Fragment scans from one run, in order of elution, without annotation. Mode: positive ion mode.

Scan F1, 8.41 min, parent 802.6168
m/z | I(rel)
86.0967 | 6
95.0856 | 3
140.0683 | 69
184.0735 | 48
377.3068 | 6
417.2976 | 24
436.3780 | 3
681.5430 | 100
685.5368 | 10
699.5565 | 4
715.5563 | 31
734.4727 | 6
740.6169 | 11
802.6201 | 65

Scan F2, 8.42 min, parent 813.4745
m/z | I(rel)
120.8561 | 5
178.0894 | 5
184.0738 | 30
250.9898 | 6
311.1371 | 8
383.1581 | 11
433.8839 | 5
496.2455 | 9
509.2979 | 5
643.3104 | 10
789.3566 | 5
813.4785 | 100

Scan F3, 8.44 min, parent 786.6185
m/z | I(rel)
85.0285 | 4
86.0966 | 10
113.0597 | 6
124.9999 | 5
142.1236 | 2
184.0735 | 99
236.1489 | 1
395.3158 | 4
417.2977 | 13
419.3134 | 2
430.3289 | 3
699.5540 | 100
712.5846 | 19
786.6216 | 65

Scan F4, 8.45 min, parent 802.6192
m/z | I(rel)
86.0966 | 7
124.9997 | 3
140.0683 | 79
184.0733 | 44
377.3054 | 6
417.2979 | 24
681.5428 | 100
685.5402 | 7
699.5637 | 4
715.5579 | 32
728.6102 | 4
734.4756 | 4
740.6182 | 13
802.6216 | 66

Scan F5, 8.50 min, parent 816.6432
m/z | I(rel)
81.0700 | 5
86.0966 | 7
91.9013 | 6
91.9064 | 7
140.0683 | 70
184.0734 | 37
417.2974 | 18
431.3149 | 8
636.6238 | 7
695.5581 | 100
699.5518 | 6
729.5557 | 18
754.6284 | 11
816.6423 | 64

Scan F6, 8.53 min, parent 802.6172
m/z | I(rel)
86.0965 | 6
122.0574 | 4
140.0683 | 81
184.0733 | 45
377.3046 | 8
399.2895 | 6
417.2970 | 30
681.5425 | 100
685.5387 | 6
699.5546 | 4
715.5563 | 36
734.4677 | 5
740.6133 | 10
802.6188 | 70

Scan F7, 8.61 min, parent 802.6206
m/z | I(rel)
86.0967 | 7
91.9039 | 4
95.0857 | 4
140.0683 | 71
184.0734 | 51
185.0768 | 4
377.3077 | 5
417.2977 | 30
681.5433 | 100
685.5415 | 7
715.5557 | 35
734.4791 | 4
740.6136 | 13
802.6229 | 80

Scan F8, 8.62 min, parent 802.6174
m/z | I(rel)
86.0965 | 7
91.9042 | 3
140.0683 | 76
184.0735 | 53
377.3054 | 6
417.2973 | 27
675.8685 | 3
681.5432 | 100
685.5380 | 8
715.5566 | 37
728.6086 | 3
740.6186 | 9
743.5388 | 3
802.6202 | 77

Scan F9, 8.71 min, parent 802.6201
m/z | I(rel)
86.0966 | 7
91.9045 | 3
140.0683 | 72
146.9822 | 4
184.0734 | 53
185.0769 | 4
377.3054 | 6
399.2902 | 4
417.2975 | 24
681.5429 | 100
685.5416 | 7
715.5574 | 37
740.6202 | 12
802.6202 | 69

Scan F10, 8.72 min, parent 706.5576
m/z | I(rel)
85.0285 | 3
86.0964 | 4
113.0596 | 7
115.0864 | 3
164.0932 | 15
165.0979 | 5
184.0734 | 32
355.2865 | 4
377.2660 | 9
390.2972 | 3
551.5037 | 4
619.4905 | 100
632.5215 | 24
706.5582 | 80

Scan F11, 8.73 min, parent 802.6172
m/z | I(rel)
86.0966 | 7
95.0855 | 5
140.0683 | 74
184.0735 | 54
377.3051 | 7
399.2871 | 3
417.2977 | 25
681.5436 | 100
685.5400 | 9
699.5536 | 4
715.5568 | 34
728.6127 | 3
740.6147 | 13
802.6205 | 78

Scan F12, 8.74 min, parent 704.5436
m/z | I(rel)
81.0700 | 3
83.0856 | 2
85.1013 | 2
95.0856 | 5
109.1013 | 2
164.0932 | 100
184.0737 | 4
266.2843 | 3
284.2948 | 3
510.4884 | 11
528.4972 | 3
549.4838 | 3
563.5049 | 2
704.5476 | 55

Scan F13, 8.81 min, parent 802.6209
m/z | I(rel)
86.0967 | 10
113.0601 | 4
125.0000 | 6
140.0682 | 73
184.0734 | 63
185.0773 | 6
377.3075 | 8
417.2981 | 24
681.5433 | 100
685.5399 | 7
699.5500 | 5
715.5679 | 37
740.6175 | 13
802.6240 | 76

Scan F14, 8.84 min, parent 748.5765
m/z | I(rel)
86.0965 | 10
95.0854 | 3
124.9997 | 5
140.0682 | 25
144.1020 | 5
184.0734 | 100
185.0771 | 4
236.1496 | 26
391.2819 | 4
627.4956 | 41
631.4920 | 4
661.5034 | 13
686.5677 | 4
730.5651 | 7

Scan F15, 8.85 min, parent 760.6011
m/z | I(rel)
85.0284 | 2
86.0966 | 11
113.0597 | 5
124.9999 | 5
184.0735 | 100
236.1495 | 12
391.2824 | 3
417.2968 | 3
456.3686 | 2
474.3774 | 4
522.3810 | 2
673.5380 | 57
686.5685 | 13
760.6059 | 49

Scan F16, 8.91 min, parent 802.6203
m/z | I(rel)
86.0967 | 10
95.0856 | 4
140.0683 | 66
184.0735 | 79
185.0766 | 3
377.3065 | 6
417.2976 | 27
681.5430 | 100
685.5428 | 7
714.5774 | 3
715.5612 | 33
728.6137 | 4
740.6157 | 11
802.6239 | 73

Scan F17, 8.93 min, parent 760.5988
m/z | I(rel)
85.0286 | 2
86.0965 | 11
113.0598 | 3
124.9998 | 5
144.1014 | 1
184.0735 | 100
236.1492 | 7
369.3020 | 1
391.2822 | 2
417.2985 | 2
474.3773 | 3
673.5378 | 32
686.5707 | 7
760.6052 | 28

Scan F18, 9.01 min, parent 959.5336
m/z | I(rel)
444.2132 | 21
507.2269 | 8
521.2004 | 5
535.2184 | 4
545.2065 | 8
563.2154 | 17
565.1948 | 7
579.2097 | 10
589.1938 | 49
607.2040 | 97
621.2198 | 23
639.2305 | 100
649.2133 | 5
681.2412 | 29

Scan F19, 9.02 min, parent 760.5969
m/z | I(rel)
86.0966 | 10
113.0599 | 2
124.9999 | 5
184.0735 | 100
236.1494 | 5
391.2811 | 2
417.2982 | 1
474.3781 | 2
673.5378 | 27
686.5700 | 5
760.6044 | 22

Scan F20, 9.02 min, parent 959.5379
m/z | I(rel)
444.2137 | 21
507.2250 | 9
535.2217 | 6
545.2060 | 6
563.2148 | 16
564.1922 | 3
565.1943 | 7
579.2097 | 11
589.1936 | 45
607.2043 | 90
621.2198 | 23
639.2305 | 100
649.2188 | 5
681.2408 | 31

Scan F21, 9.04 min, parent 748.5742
m/z | I(rel)
86.0965 | 10
124.9998 | 6
140.0682 | 40
184.0735 | 100
236.1495 | 17
389.2658 | 5
391.2813 | 8
474.3775 | 3
627.4962 | 58
631.4912 | 4
661.5033 | 16
686.5698 | 8
730.5657 | 5
748.5743 | 47

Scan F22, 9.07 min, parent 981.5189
m/z | I(rel)
91.9036 | 8
366.4491 | 4
385.1891 | 5
545.2017 | 6
567.1854 | 100
585.1969 | 9
589.1949 | 20
611.1761 | 7
621.2200 | 14
629.1850 | 7
643.1999 | 14
661.2146 | 36
671.1967 | 39
703.2224 | 77

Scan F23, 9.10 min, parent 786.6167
m/z | I(rel)
85.0285 | 3
86.0965 | 11
113.0597 | 5
124.9998 | 5
142.1226 | 1
184.0735 | 100
236.1493 | 3
395.3167 | 3
408.3476 | 1
417.2976 | 9
430.3278 | 2
699.5536 | 68
712.5853 | 13
786.6213 | 52

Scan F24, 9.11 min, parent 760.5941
m/z | I(rel)
86.0966 | 10
113.0598 | 1
124.9999 | 5
184.0735 | 100
236.1494 | 4
391.2812 | 1
474.3767 | 1
673.5378 | 19
686.5685 | 4
760.6047 | 17

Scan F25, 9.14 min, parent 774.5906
m/z | I(rel)
86.0969 | 10
125.0001 | 5
140.0683 | 64
184.0735 | 95
236.1506 | 5
349.2741 | 5
389.2671 | 6
417.2981 | 18
653.5121 | 100
657.5043 | 7
687.5403 | 33
700.5884 | 4
712.5858 | 9
774.5928 | 57

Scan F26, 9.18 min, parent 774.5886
m/z | I(rel)
86.0966 | 8
124.9999 | 5
140.0683 | 73
184.0735 | 95
236.1505 | 5
389.2676 | 7
417.2977 | 18
653.5118 | 100
657.5077 | 7
687.5372 | 32
700.5859 | 5
712.5858 | 13
756.5725 | 4
774.5939 | 61

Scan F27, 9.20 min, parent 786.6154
m/z | I(rel)
85.0285 | 2
86.0966 | 9
113.0598 | 4
125.0000 | 5
184.0735 | 100
236.1493 | 1
313.2736 | 2
395.3153 | 2
408.3491 | 1
417.2975 | 7
430.3293 | 2
699.5538 | 56
712.5858 | 11
786.6214 | 39

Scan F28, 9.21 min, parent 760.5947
m/z | I(rel)
86.0966 | 10
113.0598 | 1
124.9999 | 5
184.0735 | 100
236.1494 | 3
391.2816 | 1
474.3768 | 1
673.5376 | 21
686.5705 | 4
760.6033 | 18

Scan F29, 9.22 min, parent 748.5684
m/z | I(rel)
86.0967 | 11
124.9998 | 5
140.0683 | 39
184.0735 | 100
185.0775 | 3
236.1496 | 14
389.2664 | 6
391.2825 | 8
627.4964 | 64
631.4919 | 3
645.5033 | 3
661.4990 | 32
686.5729 | 10
748.5671 | 45

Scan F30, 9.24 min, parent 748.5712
m/z | I(rel)
86.0967 | 11
125.0001 | 4
140.0682 | 36
184.0735 | 100
185.0770 | 3
236.1492 | 14
389.2662 | 7
391.2817 | 9
627.3882 | 3
627.4957 | 59
631.4919 | 3
661.4979 | 30
686.5609 | 8
748.5663 | 46

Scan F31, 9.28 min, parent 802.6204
m/z | I(rel)
86.0965 | 15
104.1076 | 5
122.0570 | 5
125.0001 | 5
140.0683 | 63
184.0734 | 100
417.3005 | 26
681.5425 | 89
685.5355 | 5
699.5497 | 5
715.5599 | 38
728.6191 | 7
740.6158 | 9
802.6265 | 69

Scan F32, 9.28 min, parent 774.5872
m/z | I(rel)
86.0966 | 8
125.0000 | 4
140.0683 | 62
184.0735 | 93
236.1498 | 6
349.2724 | 5
389.2672 | 8
417.2978 | 17
653.5120 | 100
657.5035 | 8
687.5369 | 35
712.5875 | 10
756.5800 | 7
774.5921 | 60

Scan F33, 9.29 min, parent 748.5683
m/z | I(rel)
86.0967 | 11
125.0000 | 4
140.0683 | 32
184.0735 | 100
185.0770 | 3
236.1496 | 7
389.2665 | 5
391.2845 | 7
627.4965 | 42
631.4904 | 3
645.5074 | 3
661.4991 | 26
686.5698 | 5
748.5696 | 41

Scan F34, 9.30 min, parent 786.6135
m/z | I(rel)
85.0286 | 2
86.0966 | 10
113.0597 | 3
124.9999 | 5
184.0734 | 100
395.3168 | 1
417.2978 | 5
430.3305 | 1
699.5536 | 39
712.5845 | 9
786.6204 | 30

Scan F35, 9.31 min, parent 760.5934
m/z | I(rel)
85.0284 | 1
86.0966 | 11
113.0598 | 2
125.0000 | 5
184.0735 | 100
236.1495 | 2
391.2836 | 1
417.2973 | 1
673.5374 | 21
686.5682 | 4
760.6033 | 17

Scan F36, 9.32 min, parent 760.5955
m/z | I(rel)
86.0966 | 11
113.0599 | 2
124.9999 | 6
184.0734 | 100
236.1494 | 2
391.2821 | 1
673.5370 | 21
686.5697 | 5
760.6033 | 17

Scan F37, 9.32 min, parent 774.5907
m/z | I(rel)
86.0967 | 8
124.9998 | 5
140.0683 | 64
184.0735 | 100
236.1489 | 6
389.2668 | 5
417.2992 | 16
653.5119 | 90
657.5005 | 7
687.5333 | 36
700.5860 | 5
712.5843 | 9
756.5747 | 7
774.5896 | 71

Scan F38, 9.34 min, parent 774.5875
m/z | I(rel)
86.0966 | 10
124.9999 | 4
140.0683 | 50
184.0735 | 100
236.1488 | 5
389.2669 | 9
417.2983 | 18
653.5120 | 87
657.5065 | 9
687.5368 | 31
700.5815 | 6
712.5872 | 10
756.5737 | 6
774.5927 | 56

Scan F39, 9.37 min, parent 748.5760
m/z | I(rel)
86.0966 | 12
109.1011 | 3
124.9999 | 4
140.0683 | 22
184.0735 | 100
185.0766 | 5
236.1493 | 8
389.2678 | 3
391.2805 | 5
627.4973 | 31
631.4913 | 4
661.4987 | 29
686.5679 | 5
748.5700 | 31

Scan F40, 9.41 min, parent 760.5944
m/z | I(rel)
85.0284 | 1
86.0966 | 10
113.0597 | 2
124.9999 | 4
184.0735 | 100
236.1493 | 1
391.2809 | 1
417.2976 | 1
673.5369 | 23
686.5694 | 5
760.6030 | 16

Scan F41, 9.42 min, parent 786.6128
m/z | I(rel)
85.0287 | 1
86.0966 | 10
113.0598 | 2
124.9999 | 5
184.0735 | 100
395.3160 | 1
417.2977 | 4
699.5539 | 32
712.5852 | 6
786.6207 | 23

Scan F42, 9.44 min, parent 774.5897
m/z | I(rel)
86.0966 | 7
124.9999 | 5
140.0682 | 50
184.0734 | 100
236.1499 | 6
349.2723 | 4
389.2675 | 5
417.2970 | 13
653.5117 | 67
657.5104 | 6
687.5404 | 35
712.5843 | 7
756.5808 | 7
774.5983 | 49

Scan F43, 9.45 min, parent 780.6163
m/z | I(rel)
118.0864 | 14
144.1019 | 14
162.1125 | 5
184.0734 | 21
236.1495 | 72
237.1523 | 5
252.1441 | 46
456.3683 | 10
474.3797 | 11
498.3787 | 19
506.3488 | 11
516.3885 | 31
524.3584 | 30
762.5880 | 100

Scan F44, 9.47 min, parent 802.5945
m/z | I(rel)
86.0966 | 6
113.0598 | 4
140.0683 | 17
184.0734 | 45
347.2191 | 30
417.2978 | 7
459.2727 | 4
561.4103 | 5
659.4788 | 3
681.5431 | 23
699.5258 | 3
715.5079 | 100
740.6071 | 2
743.5075 | 4

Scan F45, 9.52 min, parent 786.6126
m/z | I(rel)
85.0286 | 1
86.0965 | 10
104.1071 | 1
113.0598 | 2
124.9999 | 5
184.0734 | 100
395.3160 | 1
417.2977 | 4
430.3298 | 1
699.5536 | 29
712.5855 | 5
786.6202 | 22

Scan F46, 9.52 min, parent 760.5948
m/z | I(rel)
85.0285 | 1
86.0966 | 9
113.0597 | 2
124.9998 | 5
184.0735 | 100
236.1489 | 1
391.2815 | 2
417.2983 | 1
673.5367 | 25
686.5674 | 6
760.6028 | 19

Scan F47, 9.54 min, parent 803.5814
m/z | I(rel)
140.0682 | 14
184.0737 | 20
185.0764 | 3
333.1892 | 2
347.2191 | 5
348.2224 | 3
417.2974 | 4
681.5457 | 3
682.5472 | 19
715.5109 | 4
716.5130 | 41
741.6163 | 3
744.5062 | 3
803.5809 | 100

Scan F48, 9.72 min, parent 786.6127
m/z | I(rel)
85.0285 | 1
86.0966 | 11
104.1072 | 1
113.0597 | 2
124.9999 | 5
184.0735 | 100
395.3173 | 1
417.2975 | 4
699.5540 | 29
712.5855 | 6
786.6200 | 22

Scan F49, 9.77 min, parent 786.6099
m/z | I(rel)
86.0966 | 10
104.1070 | 1
113.0597 | 2
124.9999 | 4
184.0735 | 100
236.1493 | 1
417.2984 | 3
699.5539 | 22
712.5835 | 5
786.6202 | 19

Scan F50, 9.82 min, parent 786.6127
m/z | I(rel)
85.0285 | 1
86.0966 | 10
104.1070 | 1
113.0596 | 2
124.9999 | 5
184.0735 | 100
236.1496 | 1
417.2972 | 3
699.5538 | 28
712.5851 | 5
786.6202 | 22

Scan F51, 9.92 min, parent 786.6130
m/z | I(rel)
85.0289 | 1
86.0966 | 11
113.0598 | 2
124.9999 | 5
184.0735 | 100
236.1486 | 2
395.3178 | 1
417.2983 | 4
699.5539 | 29
712.5862 | 5
786.6226 | 23

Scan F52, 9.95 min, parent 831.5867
m/z | I(rel)
81.0698 | 1
304.0149 | 1
414.2205 | 2
432.2289 | 11
495.3137 | 1
507.2785 | 1
553.2811 | 1
595.3297 | 4
609.3069 | 4
627.3166 | 12
787.5475 | 5
803.5869 | 2
813.5646 | 3
831.5784 | 100

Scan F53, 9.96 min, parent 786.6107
m/z | I(rel)
86.0966 | 10
113.0602 | 1
124.9999 | 5
184.0735 | 100
236.1491 | 1
417.2992 | 3
699.5538 | 25
712.5839 | 6
786.6214 | 20

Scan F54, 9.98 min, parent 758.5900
m/z | I(rel)
85.0288 | 2
113.0597 | 6
184.0736 | 12
367.2837 | 3
389.2681 | 5
395.3177 | 2
417.2988 | 4
578.5543 | 3
603.5375 | 5
617.5455 | 2
671.5225 | 100
684.5538 | 19
690.4682 | 3
758.5909 | 70

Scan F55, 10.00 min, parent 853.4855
m/z | I(rel)
91.9060 | 2
285.1618 | 1
304.3731 | 1
333.1238 | 1
375.1332 | 6
376.1442 | 1
432.2299 | 5
439.1873 | 2
454.2108 | 23
587.2982 | 2
607.2913 | 2
631.2956 | 2
649.3000 | 100
853.4832 | 11

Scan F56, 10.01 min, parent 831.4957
m/z | I(rel)
81.0701 | 10
160.0762 | 4
255.1503 | 7
267.1490 | 6
285.1604 | 8
311.1379 | 8
353.1499 | 5
414.2177 | 14
432.2285 | 84
507.2756 | 4
567.2924 | 6
595.3295 | 4
609.3076 | 35
627.3181 | 100

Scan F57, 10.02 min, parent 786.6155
m/z | I(rel)
85.0287 | 2
86.0966 | 9
113.0598 | 3
124.9999 | 5
184.0735 | 100
236.1499 | 2
395.3186 | 1
417.2980 | 5
430.3314 | 1
699.5536 | 43
712.5851 | 7
786.6217 | 31

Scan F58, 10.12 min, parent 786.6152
m/z | I(rel)
85.0284 | 2
86.0966 | 10
113.0597 | 4
125.0001 | 4
142.1229 | 1
184.0735 | 100
236.1486 | 2
395.3146 | 2
417.2977 | 8
430.3314 | 2
699.5537 | 55
712.5858 | 10
786.6212 | 41

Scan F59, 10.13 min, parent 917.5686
m/z | I(rel)
500.2187 | 14
547.2346 | 13
565.2435 | 14
579.2606 | 18
589.2446 | 18
606.2439 | 15
607.2551 | 18
621.2704 | 100
625.2648 | 11
638.2742 | 17
639.2839 | 43
640.2511 | 14
899.5576 | 20
917.5555 | 27

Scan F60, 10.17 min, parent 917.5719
m/z | I(rel)
500.2200 | 11
530.2318 | 9
533.2545 | 10
547.2379 | 8
551.2528 | 9
579.2603 | 14
589.2449 | 17
606.2462 | 8
607.2570 | 12
621.2715 | 100
638.2729 | 13
639.2838 | 42
899.5770 | 18
917.5609 | 17

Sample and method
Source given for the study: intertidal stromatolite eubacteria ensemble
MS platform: Q Exactive
Preparation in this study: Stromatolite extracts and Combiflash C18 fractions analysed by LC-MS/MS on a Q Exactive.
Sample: material: stromatolite; flag: 10; setting: intertidal pool
Title: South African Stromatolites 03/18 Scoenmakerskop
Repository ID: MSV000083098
